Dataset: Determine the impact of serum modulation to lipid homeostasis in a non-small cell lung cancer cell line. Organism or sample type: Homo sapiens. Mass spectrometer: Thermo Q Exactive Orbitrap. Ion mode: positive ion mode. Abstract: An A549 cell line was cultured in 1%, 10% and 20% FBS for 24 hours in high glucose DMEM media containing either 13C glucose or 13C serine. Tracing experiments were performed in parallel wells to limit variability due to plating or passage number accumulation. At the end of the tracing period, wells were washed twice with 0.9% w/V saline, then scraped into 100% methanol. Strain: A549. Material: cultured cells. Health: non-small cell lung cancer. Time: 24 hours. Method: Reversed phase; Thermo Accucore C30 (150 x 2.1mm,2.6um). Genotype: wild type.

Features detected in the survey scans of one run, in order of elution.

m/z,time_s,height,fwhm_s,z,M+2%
941.823,1430,7.2e5,15,-,-
830.720,1430,5.3e5,9,1,-
847.837,1430,5.0e5,9,1,61
442.337,1430,5.0e5,986,-,-
871.846,1430,4.1e5,13,1,-
834.734,1430,2.8e5,10,-,-
587.273,1430,2.4e5,842,-,-
921.826,1430,2.1e5,9,-,-
848.630,1430,2.0e5,18,-,-
575.501,1430,1.4e5,9,-,-
886.786,1430,1.4e5,25,-,-
763.594,1430,1.3e5,33,-,-
556.510,1430,1.3e5,6,-,-
526.482,1430,1.1e5,3,-,-
915.810,1431,6.2e5,10,1,61
840.752,1431,4.1e5,8,-,-
986.802,1431,2.6e5,6,1,-
828.714,1431,1.5e5,10,-,-
923.835,1431,1.4e5,12,-,-
1052.862,1431,1.2e5,4,-,-
913.796,1431,4.8e5,6,1,-
960.788,1431,3.9e5,7,-,-
989.875,1431,2.8e5,13,-,-
1202.333,1431,2.5e5,12,2,-
523.471,1431,1.3e5,4,-,-
981.787,1431,1.2e5,7,-,-
813.795,1432,8.9e5,6,1,94
1007.863,1432,5.3e5,14,-,-
967.873,1432,4.9e5,7,1,42
802.758,1432,4.1e5,7,-,-
919.819,1432,2.1e5,9,1,-
912.800,1432,2.0e5,10,-,-
974.756,1432,1.6e5,7,-,-
966.807,1432,1.5e5,5,-,-
897.822,1432,1.3e5,5,-,-
812.731,1432,1.1e5,4,-,-
805.768,1433,1.1e6,6,1,101
809.782,1433,1.1e6,6,1,99
799.748,1433,9.0e5,7,1,54
803.762,1433,7.6e5,6,1,-
817.809,1433,6.4e5,6,1,84
821.822,1433,3.6e5,6,1,66
801.694,1433,2.2e5,7,1,-
964.800,1433,1.6e5,6,-,-
968.813,1433,1.5e5,3,-,-
957.778,1433,1.4e5,6,-,-
905.757,1433,1.6e5,37,-,-
943.864,1434,4.0e5,6,1,83
880.744,1434,2.4e5,12,-,-
961.792,1434,2.2e5,9,1,52
893.848,1434,2.1e5,16,1,70
938.787,1434,1.6e5,7,-,-
714.602,1434,1.2e5,5,-,-
836.236,1434,1.2e5,33,-,-
910.256,1434,1.1e5,6,-,-
908.767,1434,3.3e5,29,1,-
947.877,1434,2.3e5,6,-,-
890.776,1434,1.7e5,17,-,-
990.878,1434,1.4e5,15,-,-
942.799,1434,1.2e5,5,-,-
939.851,1435,1.1e6,7,1,57
975.818,1435,1.1e5,3,-,-
1008.867,1436,3.2e5,13,-,-
937.781,1436,1.1e5,3,-,-
888.770,1436,2.0e5,20,1,-
886.763,1436,1.8e5,18,-,-
885.760,1436,1.7e5,18,-,-
892.783,1436,1.3e5,9,-,-
949.884,1436,1.2e5,4,-,-
384.295,1437,2.5e5,924,-,-
1010.873,1437,1.5e5,24,1,-
940.791,1437,1.5e5,6,-,-
919.859,1437,1.1e5,9,-,-
470.259,1438,1.2e5,616,-,-
840.783,1441,1.9e5,10,1,-
843.794,1441,1.5e5,5,1,-
967.842,1441,3.3e5,12,1,78
271.205,1441,1.1e5,16,-,-
1239.843,1442,2.3e5,8,2,-
964.832,1442,1.2e5,8,-,-
898.788,1444,1.1e6,6,1,-
914.761,1444,2.3e5,6,1,-
594.551,1444,2.0e5,6,-,-
371.162,1444,1.1e5,36,-,-
813.767,1444,1.1e5,8,-,-
985.800,1445,1.4e5,11,-,-
947.847,1445,1.3e5,9,1,96
888.801,1446,5.6e5,14,1,-
942.829,1446,3.7e5,25,1,50
896.767,1446,2.1e5,10,1,-
1057.887,1446,1.5e5,7,1,109
1034.883,1447,1.8e5,16,-,-
912.802,1447,1.2e5,10,-,-
1028.863,1448,1.4e5,13,-,-
869.809,1448,7.0e5,7,1,-
867.742,1448,1.5e5,7,-,-
526.500,1448,1.1e5,31,-,-
871.815,1449,9.0e5,8,1,98
568.533,1449,6.5e5,6,1,-
840.795,1449,6.0e5,5,-,-
875.828,1449,5.7e5,8,1,54
556.534,1449,2.5e5,10,-,-
1035.886,1449,1.8e5,17,1,65
968.815,1449,1.6e5,7,-,-
862.731,1449,4.5e5,7,1,-
960.792,1449,4.1e5,9,1,-
870.751,1449,3.1e5,9,1,44
964.804,1449,2.1e5,6,1,84
898.834,1449,1.2e5,16,-,-
971.887,1449,1.2e5,6,-,-
958.782,1450,8.5e5,7,-,-
974.754,1450,2.3e5,7,1,62
849.813,1451,5.3e5,8,1,64
955.773,1451,2.7e5,7,1,63
993.857,1451,1.5e5,14,1,108
940.776,1451,1.3e5,4,-,-
935.785,1451,3.1e5,9,-,-
853.826,1451,2.5e5,7,1,61
844.736,1451,1.7e5,7,-,-
856.775,1451,1.2e5,6,-,-
836.770,1452,7.4e5,7,1,32
845.799,1452,7.0e5,7,1,99
959.785,1452,5.1e5,7,-,-
931.772,1452,1.9e5,7,-,-
947.879,1452,4.0e5,8,1,-
1279.850,1452,3.5e5,6,2,-
1276.351,1452,2.7e5,11,2,-
844.795,1452,2.6e5,8,-,-
857.841,1452,1.1e5,6,-,-
934.781,1453,4.9e5,9,-,-
936.788,1453,3.3e5,9,1,64
946.877,1453,2.5e5,6,-,-
942.804,1453,2.0e5,6,-,-
908.235,1453,1.2e5,24,-,-
948.740,1453,1.2e5,5,-,-
941.862,1453,1.0e6,7,1,66
932.768,1453,4.3e5,6,1,-
944.812,1453,1.6e5,6,-,-
971.856,1453,1.1e5,20,-,-
917.859,1454,4.4e5,7,1,-
949.886,1454,1.8e5,7,-,-
819.784,1454,1.6e5,5,-,-
821.791,1454,1.6e5,5,1,86
897.831,1454,1.6e5,17,-,-
907.825,1455,1.2e6,8,1,-
913.845,1455,1.0e6,8,1,66
810.754,1455,9.9e5,8,1,18
945.873,1455,4.5e5,7,-,-
940.798,1455,1.8e5,8,1,-
916.793,1455,1.4e5,6,-,-
943.806,1455,1.3e5,5,-,-
817.778,1455,1.2e5,4,-,-
825.804,1455,1.2e5,3,-,-
901.843,1455,1.2e5,16,1,-
594.550,1455,3.6e5,6,1,-
896.853,1455,2.8e5,5,1,-
813.764,1455,2.3e5,7,1,-
923.879,1455,1.6e5,6,-,-
372.318,1455,1.2e5,38,-,-
815.710,1455,1.1e5,6,-,-
888.747,1456,4.0e5,6,1,-
899.839,1456,1.9e5,17,-,-
1059.895,1456,1.2e5,8,-,-
893.817,1457,2.1e5,9,-,-
942.834,1458,1.4e5,11,-,-
716.618,1458,4.2e5,8,1,17
721.576,1459,1.2e5,9,-,-
1313.861,1461,2.1e5,10,2,-
1317.859,1462,1.5e5,9,-,-
1317.359,1463,2.3e5,8,-,-
940.832,1463,1.4e5,10,-,-
943.841,1464,4.4e5,19,1,78
1006.868,1465,2.8e5,15,-,-
329.210,1465,1.2e5,42,-,-
1008.876,1465,5.1e5,16,-,-
925.853,1465,2.2e5,8,-,-
988.820,1465,1.5e5,15,-,-
917.827,1466,7.4e5,8,1,65
266.159,1466,2.7e5,959,-,-
914.817,1466,2.3e5,7,-,-
947.854,1466,1.5e5,14,-,-
924.850,1466,1.4e5,7,-,-
332.119,1466,1.2e5,37,-,-
996.908,1466,1.1e5,3,-,-
988.879,1466,4.0e5,15,-,-
926.756,1466,3.9e5,7,1,39
921.839,1466,2.5e5,8,1,-
931.773,1466,2.1e5,9,1,60
927.860,1466,1.8e5,10,1,-
367.269,1466,1.4e5,789,-,-
481.156,1466,1.3e5,36,-,-
275.258,1466,1.1e5,32,-,-
916.824,1466,1.1e5,8,-,-
908.235,1466,1.1e5,14,-,-
763.594,1466,1.1e5,6,-,-
923.745,1467,1.5e5,6,1,-
918.805,1467,1.1e5,5,-,-
907.772,1467,6.8e5,7,1,46
961.801,1467,2.9e5,7,1,54
970.891,1467,1.8e5,8,-,-
